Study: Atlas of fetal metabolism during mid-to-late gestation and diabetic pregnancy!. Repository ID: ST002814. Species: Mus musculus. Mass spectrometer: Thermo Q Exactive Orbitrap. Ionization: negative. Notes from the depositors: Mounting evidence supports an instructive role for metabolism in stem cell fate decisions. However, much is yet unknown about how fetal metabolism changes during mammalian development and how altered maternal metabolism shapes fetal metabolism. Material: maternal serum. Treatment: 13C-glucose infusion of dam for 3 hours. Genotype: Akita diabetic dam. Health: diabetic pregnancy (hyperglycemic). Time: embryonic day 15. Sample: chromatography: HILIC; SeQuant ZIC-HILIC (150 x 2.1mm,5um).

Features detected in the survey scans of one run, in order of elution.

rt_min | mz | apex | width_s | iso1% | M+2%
16.31 | 665.776 | 4.7e5 | 24 | 12 | -
16.31 | 930.685 | 4.0e5 | 24 | 16 | -
16.31 | 685.770 | 3.3e5 | 24 | - | -
16.31 | 738.753 | 2.7e5 | 21 | - | -
16.31 | 654.785 | 2.3e5 | 24 | - | -
16.31 | 771.740 | 2.3e5 | 24 | 18 | -
16.31 | 791.735 | 2.1e5 | 21 | - | -
16.31 | 802.735 | 2.0e5 | 17 | - | -
16.31 | 683.437 | 1.5e5 | 24 | - | -
16.31 | 877.704 | 1.3e5 | 24 | - | -
16.31 | 844.718 | 1.3e5 | 21 | - | -
16.31 | 754.078 | 1.2e5 | 17 | - | -
16.31 | 732.089 | 1.1e5 | 14 | - | -
16.31 | 601.803 | 1.1e5 | 24 | - | -
16.31 | 696.772 | 1.1e5 | 21 | - | -
16.31 | 897.701 | 1.0e5 | 21 | - | -
16.31 | 100.979 | 9.8e4 | 21 | - | -
16.31 | 895.364 | 9.3e4 | 17 | - | -
16.31 | 983.667 | 9.1e4 | 21 | - | -
16.31 | 760.748 | 9.1e4 | 21 | - | -
16.31 | 100.992 | 8.6e4 | 24 | - | -
16.31 | 666.278 | 7.1e4 | 21 | 77 | -
16.31 | 160.963 | 6.9e4 | 31 | - | -
16.31 | 950.682 | 6.6e4 | 17 | - | -
16.31 | 772.241 | 6.4e4 | 17 | 63 | -
16.31 | 813.730 | 6.2e4 | 17 | - | -
16.31 | 873.374 | 6.1e4 | 17 | - | -
16.31 | 749.758 | 5.8e4 | 21 | - | -
16.31 | 686.272 | 5.4e4 | 17 | - | -
16.31 | 633.291 | 4.5e4 | 17 | 94 | -
16.31 | 767.743 | 4.2e4 | 14 | - | -
16.31 | 103.013 | 3.2e4 | 376 | - | -
16.36 | 100.995 | 4.6e5 | 14 | - | -
16.36 | 101.010 | 3.7e5 | 30 | - | -
16.36 | 789.400 | 2.2e5 | 17 | - | -
16.36 | 707.767 | 1.4e5 | 21 | - | -
16.36 | 134.984 | 1.3e5 | 54 | - | -
16.36 | 122.975 | 1.2e5 | 17 | - | -
16.36 | 767.410 | 1.2e5 | 14 | - | -
16.36 | 838.053 | 9.4e4 | 17 | - | -
